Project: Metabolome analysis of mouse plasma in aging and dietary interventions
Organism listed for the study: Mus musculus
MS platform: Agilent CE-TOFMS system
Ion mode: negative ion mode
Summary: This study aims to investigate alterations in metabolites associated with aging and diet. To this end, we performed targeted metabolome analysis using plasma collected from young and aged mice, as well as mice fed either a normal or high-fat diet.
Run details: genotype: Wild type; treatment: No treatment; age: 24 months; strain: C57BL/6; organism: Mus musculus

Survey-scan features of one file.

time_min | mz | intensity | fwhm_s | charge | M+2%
12.16 | 118.926 | 1.8e3 | 6 | - | -
12.16 | 106.025 | 1.6e3 | 9 | - | -
12.16 | 61.627 | 1.6e3 | 7 | - | -
12.18 | 59.859 | 8.5e3 | 5 | - | -
12.18 | 61.564 | 1.7e3 | 6 | - | -
12.19 | 61.308 | 2.1e3 | 9 | - | -
12.20 | 94.015 | 4.5e3 | 17 | - | -
12.20 | 61.409 | 1.9e3 | 7 | - | -
12.21 | 60.243 | 5.8e3 | 5 | - | -
12.22 | 61.235 | 2.3e3 | 9 | - | -
12.23 | 117.971 | 1.5e3 | 5 | - | -
12.24 | 120.728 | 3.0e3 | 16 | - | -
12.24 | 118.400 | 1.9e3 | 7 | - | -
12.24 | 118.325 | 1.9e3 | 6 | - | -
12.25 | 61.787 | 1.5e3 | 9 | - | -
12.28 | 92.162 | 8.9e3 | 11 | - | -
12.28 | 254.982 | 7.8e3 | 3 | - | -
12.28 | 91.036 | 1.6e3 | 11 | - | -
12.28 | 121.791 | 1.4e3 | 5 | - | -
12.29 | 60.121 | 8.5e3 | 7 | - | -
12.29 | 60.351 | 5.2e3 | 7 | - | -
12.30 | 61.090 | 2.9e3 | 5 | - | -
12.31 | 58.856 | 4.1e3 | 6 | - | -
12.32 | 58.838 | 4.3e3 | 9 | - | -
12.32 | 68.998 | 3.8e3 | 3 | - | -
12.32 | 121.336 | 1.9e3 | 5 | - | -
12.32 | 92.588 | 1.5e3 | 6 | - | -
12.33 | 174.987 | 1.0e4 | 4 | - | -
12.33 | 58.803 | 4.0e3 | 5 | - | -
12.33 | 734.006 | 1.6e3 | 3 | - | -
12.34 | 60.423 | 4.3e3 | 8 | - | -
12.35 | 120.173 | 7.0e3 | 9 | - | -
12.35 | 120.600 | 3.2e3 | 9 | - | -
12.35 | 118.767 | 1.6e3 | 7 | - | -
12.35 | 121.637 | 1.5e3 | 7 | - | -
12.37 | 61.783 | 1.4e3 | 4 | - | -
12.38 | 58.941 | 4.5e3 | 5 | - | -
12.38 | 194.984 | 2.7e3 | 6 | - | -
12.38 | 123.994 | 1.7e3 | 4 | - | -
12.39 | 92.191 | 4.5e3 | 5 | - | -
